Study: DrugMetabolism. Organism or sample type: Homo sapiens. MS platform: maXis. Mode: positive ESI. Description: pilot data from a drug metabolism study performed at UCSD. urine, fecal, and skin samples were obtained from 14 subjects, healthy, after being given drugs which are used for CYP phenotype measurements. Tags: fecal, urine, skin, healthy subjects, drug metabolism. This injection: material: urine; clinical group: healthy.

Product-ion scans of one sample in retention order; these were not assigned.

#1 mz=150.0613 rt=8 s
top [50-100%]	150.059	128.012	105.031
high [15-50%]	134.015	133.967	122.016

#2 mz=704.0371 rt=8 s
top [50-100%]	644.012
mid [4-15%]	650.012	645.997	645.015	622.023	605.384	601.997	589.012	588.325	575.919	398.850	389.769	365.138	86.091

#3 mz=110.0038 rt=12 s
top [50-100%]	110.004	100.019	86.987	82.009
high [15-50%]	105.998	104.998	87.988
mid [4-15%]	101.019	98.021	96.982	88.983	83.010

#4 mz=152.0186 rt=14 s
top [50-100%]	76.070
high [15-50%]	152.019
mid [4-15%]	147.030	146.029	138.032	130.013	128.016	119.016	110.007	88.033	77.074

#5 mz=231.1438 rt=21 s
top [50-100%]	231.143
mid [4-15%]	229.153	213.176	184.107	127.083	126.099
low [0-4%]	186.012	168.108	160.993	158.012	156.027	128.063	113.958	113.001

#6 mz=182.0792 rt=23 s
top [50-100%]	182.077	165.052	136.072
high [15-50%]	123.039
mid [4-15%]	177.980	159.968	156.033	154.069	147.040	141.954	137.073	136.928	118.065	118.051

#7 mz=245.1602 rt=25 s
top [50-100%]	245.160
mid [4-15%]	214.114	174.978	166.001	158.079	157.094
low [0-4%]	227.993	221.927	186.072	132.059	116.070	115.081	114.094	113.053

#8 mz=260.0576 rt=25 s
top [50-100%]	260.057	180.099
high [15-50%]	163.074
mid [4-15%]	231.041	181.101	145.056	117.068
low [0-4%]	233.026	179.061	154.903	151.073	137.055	127.036	110.053

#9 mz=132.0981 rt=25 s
top [50-100%]	132.098	86.090
high [15-50%]	122.015	85.056
mid [4-15%]	114.060	113.061	104.004	87.094

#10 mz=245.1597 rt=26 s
top [50-100%]	245.160
high [15-50%]	158.079
mid [4-15%]	228.131	227.994	215.126	212.090	203.164	198.989	186.059	185.006	175.106	137.058	126.103	115.047

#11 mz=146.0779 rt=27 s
top [50-100%]	86.054
high [15-50%]	146.078
mid [4-15%]	128.061	122.014	119.016	104.067	87.042	86.033
low [0-4%]	129.010

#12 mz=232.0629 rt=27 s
top [50-100%]	232.064
high [15-50%]	201.022	152.103	121.061
mid [4-15%]	230.158	230.057	217.008	191.000	185.105	159.011	143.090	137.060	133.014	120.055
